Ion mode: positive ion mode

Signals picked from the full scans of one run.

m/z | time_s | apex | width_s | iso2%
497.318 | 629 | 7.5e1 | 6 | -
699.367 | 630 | 2.0e2 | 7 | -
335.267 | 630 | 9.4e1 | 12 | -
659.376 | 630 | 6.9e1 | 8 | -
477.289 | 632 | 1.1e2 | 13 | -
476.286 | 635 | 4.3e2 | 10 | -
518.331 | 638 | 1.3e3 | 10 | -
520.299 | 640 | 1.4e2 | 4 | -
694.403 | 644 | 6.5e1 | 6 | -
694.416 | 644 | 7.3e1 | 8 | -
141.966 | 646 | 8.4e1 | 40 | -
277.225 | 655 | 2.1e2 | 16 | -
505.264 | 658 | 8.4e1 | 7 | -
333.251 | 660 | 2.9e2 | 24 | -
505.270 | 660 | 8.1e1 | 9 | -
141.966 | 663 | 8.5e1 | 12 | -
479.305 | 666 | 1.8e2 | 9 | -
141.963 | 667 | 7.4e1 | 9 | -
579.293 | 670 | 1.6e2 | 13 | -
523.310 | 673 | 7.9e1 | 4 | -
141.967 | 674 | 7.5e1 | 20 | -
522.301 | 675 | 2.8e2 | 8 | -
479.310 | 675 | 1.2e2 | 5 | -
505.265 | 677 | 7.1e1 | 16 | -
487.255 | 677 | 1.9e2 | 22 | -
469.241 | 678 | 1.1e2 | 11 | -
336.276 | 679 | 6.5e1 | 5 | -
337.283 | 679 | 7.5e1 | 18 | -
335.267 | 681 | 2.7e2 | 22 | -
478.299 | 682 | 1.3e3 | 10 | -
480.314 | 682 | 9.4e1 | 5 | -
520.343 | 684 | 2.9e3 | 10 | -
522.327 | 685 | 3.6e2 | 6 | -
579.296 | 685 | 1.5e2 | 15 | -
469.245 | 685 | 7.3e1 | 13 | -
452.250 | 685 | 8.1e1 | 9 | -
353.277 | 689 | 2.9e2 | 11 | -
532.352 | 690 | 8.2e1 | 7 | -
537.313 | 690 | 1.5e2 | 10 | -
546.371 | 690 | 9.2e1 | 3 | -
354.286 | 690 | 7.4e1 | 10 | -
560.388 | 691 | 7.3e1 | 5 | -
337.281 | 692 | 1.2e2 | 7 | -
337.285 | 696 | 1.0e2 | 4 | -
522.305 | 699 | 2.2e2 | 6 | -
337.281 | 699 | 7.1e1 | 15 | -
279.239 | 702 | 8.9e1 | 8 | -
489.273 | 703 | 8.5e1 | 12 | -
353.280 | 704 | 1.4e2 | 4 | -
496.349 | 706 | 1.2e2 | 11 | -
141.965 | 713 | 7.4e1 | 58 | -
528.421 | 714 | 9.1e1 | 6 | -
484.393 | 715 | 1.4e2 | 9 | -
440.367 | 716 | 1.5e2 | 18 | -
445.324 | 716 | 1.4e2 | 11 | -
291.261 | 716 | 7.1e1 | 10 | -
468.398 | 716 | 6.5e1 | 11 | -
440.370 | 717 | 1.6e2 | 5 | -
410.356 | 717 | 1.2e2 | 17 | -
454.384 | 717 | 9.4e1 | 4 | -
423.340 | 717 | 7.5e1 | 4 | -
313.252 | 717 | 6.4e1 | 5 | -
401.297 | 718 | 2.2e2 | 13 | -
380.339 | 718 | 1.1e2 | 8 | -
424.366 | 718 | 9.1e1 | 10 | -
357.272 | 719 | 1.5e2 | 17 | -
379.315 | 719 | 1.3e2 | 17 | -
396.341 | 719 | 1.1e2 | 18 | 10
336.294 | 720 | 9.3e1 | 11 | -
415.315 | 720 | 6.6e1 | 5 | -
424.372 | 721 | 8.0e1 | 6 | -
579.303 | 721 | 6.2e1 | 11 | -
454.305 | 722 | 3.8e2 | 16 | -
498.403 | 722 | 6.9e1 | 8 | -
484.398 | 723 | 8.6e1 | 7 | -
455.310 | 724 | 8.8e1 | 9 | -
496.346 | 725 | 1.1e3 | 16 | -
380.345 | 725 | 9.7e1 | 5 | -
455.304 | 726 | 7.3e1 | 12 | -
498.372 | 726 | 1.2e2 | 4 | -
366.325 | 728 | 7.4e1 | 7 | -
523.365 | 729 | 8.2e1 | 6 | -
415.307 | 729 | 6.2e1 | 5 | -
424.373 | 730 | 7.3e1 | 4 | -
380.342 | 730 | 9.5e1 | 8 | -
141.970 | 745 | 7.8e1 | 11 | -
522.365 | 747 | 3.1e2 | 19 | -
141.969 | 754 | 7.0e1 | 3 | -
429.326 | 761 | 6.6e1 | 7 | -
509.299 | 763 | 6.6e1 | 14 | -
337.282 | 782 | 2.3e2 | 27 | 6
139.994 | 786 | 7.4e1 | 51 | -
141.970 | 786 | 7.1e1 | 5 | -
417.250 | 788 | 9.3e1 | 22 | -
505.267 | 797 | 7.3e1 | 9 | -
447.260 | 799 | 1.5e2 | 23 | -
311.265 | 801 | 5.1e2 | 28 | -
465.269 | 801 | 2.0e2 | 28 | -
483.283 | 803 | 9.4e1 | 12 | -
539.198 | 804 | 9.6e1 | 14 | -
483.279 | 806 | 6.9e1 | 18 | -
337.286 | 811 | 8.3e1 | 10 | -
539.200 | 815 | 7.9e1 | 9 | -
505.264 | 817 | 7.5e1 | 10 | -
447.264 | 818 | 1.1e2 | 4 | -
337.280 | 819 | 6.7e1 | 4 | -
336.332 | 822 | 8.1e1 | 8 | -
336.337 | 822 | 8.4e1 | 12 | -
139.994 | 833 | 7.5e1 | 44 | -
184.992 | 839 | 7.0e1 | 31 | -
466.279 | 844 | 8.7e1 | 4 | -
352.330 | 846 | 1.0e2 | 6 | -
279.238 | 847 | 4.5e2 | 8 | -
335.163 | 847 | 1.7e2 | 8 | 47
335.160 | 847 | 1.8e2 | 4 | 46
280.247 | 847 | 1.0e2 | 7 | -
270.101 | 848 | 9.3e1 | 7 | -
465.269 | 850 | 4.5e2 | 40 | -
447.259 | 850 | 4.1e2 | 41 | -
311.267 | 850 | 1.5e2 | 17 | -
505.262 | 851 | 1.0e2 | 21 | -
539.202 | 851 | 1.3e2 | 43 | -
541.209 | 862 | 1.1e2 | 34 | -
313.281 | 865 | 3.5e2 | 48 | -
466.279 | 865 | 8.4e1 | 6 | -
467.282 | 866 | 9.7e1 | 17 | -
139.992 | 867 | 6.6e1 | 14 | -
485.297 | 868 | 7.5e1 | 22 | -
270.106 | 868 | 6.8e1 | 3 | -
505.269 | 869 | 7.8e1 | 7 | -
311.268 | 870 | 1.0e2 | 2 | -
302.985 | 870 | 6.2e1 | 30 | -
270.101 | 872 | 6.3e1 | 3 | -
505.266 | 874 | 7.3e1 | 3 | -
256.270 | 875 | 2.6e2 | 6 | -
505.259 | 877 | 7.6e1 | 11 | -
449.269 | 877 | 6.5e1 | 14 | -
485.292 | 878 | 6.9e1 | 10 | -
637.313 | 879 | 6.4e2 | 5 | 12
737.378 | 879 | 9.1e1 | 4 | -
659.297 | 879 | 7.7e1 | 4 | -
654.338 | 880 | 9.8e1 | 5 | -
314.287 | 884 | 6.2e1 | 24 | -
282.286 | 890 | 4.0e2 | 7 | -
337.176 | 899 | 2.0e2 | 6 | -
354.343 | 900 | 9.3e1 | 8 | -
339.176 | 900 | 8.5e1 | 6 | -
541.211 | 900 | 7.1e1 | 22 | -
182.971 | 900 | 6.2e1 | 4 | -
282.288 | 901 | 7.3e1 | 3 | -
507.278 | 902 | 1.2e2 | 23 | -
141.984 | 902 | 8.6e1 | 3 | -
308.303 | 905 | 1.1e2 | 6 | -
141.988 | 906 | 9.0e1 | 6 | -
113.020 | 906 | 7.6e1 | 46 | -
111.525 | 908 | 1.3e2 | 48 | -
111.019 | 908 | 7.5e2 | 58 | -
112.019 | 909 | 4.0e2 | 53 | -
143.966 | 909 | 1.0e2 | 54 | -
182.969 | 910 | 7.8e1 | 34 | -
100.512 | 910 | 2.0e2 | 49 | -
243.893 | 910 | 9.9e1 | 39 | -
182.972 | 911 | 7.2e1 | 29 | -
139.993 | 914 | 1.8e2 | 50 | -
141.986 | 914 | 9.8e1 | 6 | -
184.992 | 915 | 1.1e2 | 32 | -
112.522 | 915 | 8.5e1 | 45 | -
140.999 | 916 | 7.7e1 | 46 | -
593.284 | 918 | 4.9e2 | 5 | 11
141.988 | 919 | 8.4e1 | 21 | -
184.991 | 920 | 1.0e2 | 24 | -
334.319 | 924 | 1.4e2 | 4 | -
243.892 | 925 | 8.3e1 | 24 | -
334.319 | 930 | 8.3e1 | 4 | -
144.988 | 938 | 6.2e1 | 20 | -
338.350 | 940 | 2.0e2 | 9 | 6
384.354 | 940 | 6.9e1 | 8 | -
406.337 | 941 | 9.5e1 | 8 | -
841.537 | 943 | 7.0e1 | 3 | -
406.340 | 946 | 6.9e1 | 5 | -
395.230 | 946 | 2.4e2 | 5 | -
397.228 | 947 | 9.9e1 | 5 | -
564.557 | 952 | 6.4e1 | 18 | -
578.577 | 953 | 7.8e1 | 19 | -
566.573 | 954 | 7.2e1 | 31 | -
285.306 | 956 | 2.2e2 | 5 | -
284.297 | 957 | 8.9e2 | 3 | -
580.583 | 957 | 6.3e1 | 6 | -
310.292 | 961 | 2.2e3 | 3 | -
311.317 | 961 | 1.2e3 | 5 | -
293.294 | 961 | 2.3e2 | 6 | -
310.820 | 961 | 1.1e2 | 2 | -
293.291 | 961 | 2.9e2 | 5 | -
619.622 | 961 | 2.0e2 | 4 | -
566.565 | 961 | 6.6e1 | 7 | -
367.299 | 961 | 6.3e1 | 3 | -
222.154 | 962 | 7.8e1 | 5 | -
592.588 | 963 | 6.7e1 | 20 | -
594.597 | 968 | 6.7e1 | 8 | -
290.217 | 970 | 8.1e1 | 4 | -
336.327 | 970 | 1.6e3 | 3 | -
337.337 | 970 | 4.9e2 | 4 | -
319.307 | 970 | 4.3e2 | 3 | -
338.349 | 970 | 1.4e2 | 8 | -
268.235 | 970 | 7.9e1 | 4 | -
580.590 | 976 | 6.7e1 | 6 | -
144.989 | 977 | 8.3e1 | 55 | -
566.568 | 981 | 7.6e1 | 9 | -
610.199 | 985 | 7.8e1 | 7 | -
324.334 | 991 | 2.6e2 | 4 | -
101.075 | 995 | 1.6e2 | 69 | -
413.274 | 999 | 7.8e2 | 4 | -
391.292 | 999 | 6.5e2 | 5 | -
149.030 | 999 | 1.7e2 | 4 | -
803.556 | 999 | 1.3e2 | 3 | -
279.167 | 999 | 7.7e1 | 4 | -
393.305 | 1001 | 2.1e2 | 5 | -
371.328 | 1001 | 7.8e1 | 2 | -
536.180 | 1007 | 7.5e1 | 5 | -
536.170 | 1008 | 7.8e1 | 6 | -
144.988 | 1015 | 6.3e1 | 10 | -
338.625 | 1019 | 5.3e2 | 5 | -
360.336 | 1019 | 8.3e1 | 6 | -
675.684 | 1019 | 4.7e3 | 4 | 11
339.336 | 1019 | 2.4e3 | 3 | -
338.782 | 1019 | 1.9e3 | 3 | -
338.886 | 1019 | 1.9e3 | 4 | -
321.320 | 1019 | 7.2e2 | 3 | -
406.335 | 1019 | 5.8e2 | 4 | -
340.369 | 1019 | 2.8e2 | 5 | -
322.327 | 1019 | 2.1e2 | 4 | -
339.880 | 1019 | 1.4e2 | 2 | -
303.314 | 1019 | 8.6e1 | 4 | -
697.662 | 1019 | 7.8e1 | 6 | -
374.316 | 1020 | 9.6e1 | 5 | -
228.203 | 1020 | 2.8e2 | 6 | -
266.181 | 1020 | 2.5e2 | 5 | -
284.192 | 1020 | 9.1e1 | 6 | -
226.187 | 1020 | 7.5e1 | 6 | -
312.335 | 1021 | 4.3e2 | 4 | -
250.185 | 1021 | 2.9e2 | 8 | -
632.619 | 1023 | 6.4e1 | 5 | -
594.602 | 1024 | 6.8e1 | 19 | -
634.632 | 1025 | 7.0e1 | 5 | -
340.357 | 1025 | 7.0e1 | 3 | -
566.569 | 1025 | 6.8e1 | 12 | -
685.445 | 1026 | 1.8e2 | 6 | -
708.526 | 1026 | 1.8e2 | 5 | -
742.507 | 1026 | 1.3e2 | 5 | -
763.531 | 1026 | 1.2e2 | 5 | -
750.533 | 1027 | 3.9e2 | 5 | -
764.549 | 1027 | 2.4e2 | 6 | -
694.512 | 1027 | 8.1e1 | 4 | -
743.521 | 1027 | 7.3e1 | 5 | -
592.585 | 1027 | 7.2e1 | 9 | -
604.585 | 1028 | 6.6e1 | 6 | -
622.634 | 1028 | 6.2e1 | 5 | -
618.603 | 1030 | 6.9e1 | 4 | -
620.616 | 1030 | 7.0e1 | 5 | -
580.589 | 1032 | 7.1e1 | 8 | -
622.626 | 1033 | 7.7e1 | 13 | -
604.584 | 1033 | 6.2e1 | 3 | -
636.646 | 1033 | 6.4e1 | 7 | -
606.598 | 1034 | 7.9e1 | 15 | -
578.570 | 1034 | 6.8e1 | 32 | -
608.615 | 1035 | 8.0e1 | 20 | -
620.626 | 1036 | 7.4e1 | 10 | -
620.606 | 1036 | 6.8e1 | 5 | -
634.629 | 1037 | 6.8e1 | 6 | -
564.552 | 1037 | 6.4e1 | 10 | -
552.553 | 1038 | 6.2e1 | 11 | -
592.583 | 1039 | 7.0e1 | 19 | -
596.621 | 1040 | 6.5e1 | 10 | -
352.364 | 1043 | 9.2e1 | 2 | -
622.634 | 1043 | 6.7e1 | 3 | -
580.590 | 1044 | 6.4e1 | 13 | -
338.349 | 1045 | 1.1e2 | 7 | -
594.606 | 1046 | 6.8e1 | 15 | -
610.619 | 1046 | 6.2e1 | 9 | -
608.619 | 1047 | 6.9e1 | 5 | -
552.556 | 1049 | 6.4e1 | 19 | -
610.629 | 1051 | 6.6e1 | 4 | -
636.649 | 1052 | 6.4e1 | 7 | -
590.570 | 1052 | 6.3e1 | 6 | -
568.585 | 1053 | 6.8e1 | 17 | -
171.190 | 1055 | 2.0e2 | 3 | -
100.117 | 1055 | 8.7e1 | 4 | -
102.132 | 1055 | 8.6e1 | 5 | -
566.565 | 1055 | 6.3e1 | 3 | -
146.986 | 1056 | 1.8e2 | 16 | -
338.353 | 1058 | 6.3e1 | 7 | -
566.903 | 1058 | 6.5e1 | 9 | -
158.971 | 1059 | 9.8e1 | 14 | -
498.911 | 1059 | 6.7e1 | 8 | -
622.624 | 1059 | 6.7e1 | 8 | -
362.935 | 1059 | 6.7e1 | 3 | -
226.960 | 1060 | 1.8e2 | 13 | -
594.597 | 1060 | 6.7e1 | 13 | -
430.924 | 1061 | 1.1e2 | 12 | -
265.972 | 1061 | 9.0e1 | 11 | -
622.636 | 1061 | 7.2e1 | 15 | -
620.616 | 1062 | 7.3e1 | 14 | -
634.623 | 1062 | 8.0e1 | 5 | -
578.566 | 1063 | 6.7e1 | 3 | -
594.605 | 1064 | 8.8e1 | 3 | -
608.617 | 1064 | 7.7e1 | 6 | -
622.616 | 1064 | 7.3e1 | 4 | -
566.569 | 1066 | 7.2e1 | 5 | -
606.600 | 1066 | 7.1e1 | 20 | -
648.642 | 1066 | 6.8e1 | 13 | -
590.572 | 1066 | 6.4e1 | 13 | -
594.600 | 1067 | 7.3e1 | 3 | -
144.986 | 1068 | 3.3e2 | 14 | -
103.961 | 1068 | 1.0e2 | 9 | -
366.384 | 1068 | 3.0e2 | 3 | -
453.798 | 1069 | 4.4e2 | 2 | -
184.992 | 1069 | 3.9e2 | 3 | -
149.959 | 1069 | 3.4e2 | 2 | -
102.512 | 1069 | 8.8e1 | 2 | -
243.893 | 1070 | 1.5e2 | 3 | -
270.896 | 1070 | 1.0e2 | 6 | -
165.992 | 1070 | 7.4e1 | 5 | -
201.016 | 1071 | 1.1e2 | 17 | -
241.892 | 1072 | 4.5e2 | 6 | 15
254.925 | 1072 | 6.5e1 | 5 | -
155.002 | 1073 | 1.0e2 | 4 | -
213.896 | 1073 | 9.6e1 | 4 | -
274.869 | 1073 | 6.2e1 | 4 | -
172.963 | 1074 | 8.2e1 | 3 | -
142.970 | 1076 | 7.3e1 | 7 | -
182.990 | 1076 | 2.7e2 | 13 | -
128.957 | 1076 | 1.7e2 | 9 | -
111.985 | 1076 | 1.1e2 | 6 | -
158.967 | 1077 | 2.8e2 | 19 | -
110.022 | 1077 | 2.3e2 | 17 | -
147.974 | 1078 | 6.5e1 | 13 | -
130.972 | 1078 | 1.7e2 | 21 | -
154.999 | 1079 | 2.2e2 | 19 | -
128.958 | 1079 | 1.6e2 | 20 | -
246.872 | 1079 | 1.1e2 | 4 | -
408.798 | 1079 | 7.3e1 | 5 | -
142.968 | 1080 | 8.4e1 | 25 | -
159.975 | 1080 | 9.4e1 | 25 | -
141.960 | 1081 | 7.3e2 | 44 | -
139.971 | 1081 | 9.0e1 | 16 | -
363.806 | 1082 | 7.0e1 | 6 | -
258.894 | 1083 | 1.8e2 | 23 | -
113.965 | 1084 | 6.0e2 | 27 | -
287.897 | 1084 | 1.3e2 | 17 | -
111.975 | 1084 | 9.7e1 | 11 | -
111.978 | 1084 | 9.3e1 | 11 | -
408.798 | 1085 | 8.0e1 | 8 | -
186.962 | 1085 | 7.3e1 | 7 | -
114.972 | 1085 | 7.0e1 | 19 | -
363.801 | 1085 | 6.4e1 | 7 | -
246.870 | 1089 | 1.8e2 | 16 | -
139.969 | 1093 | 8.2e1 | 11 | -
155.005 | 1097 | 6.8e1 | 5 | -
158.967 | 1118 | 6.5e1 | 5 | -
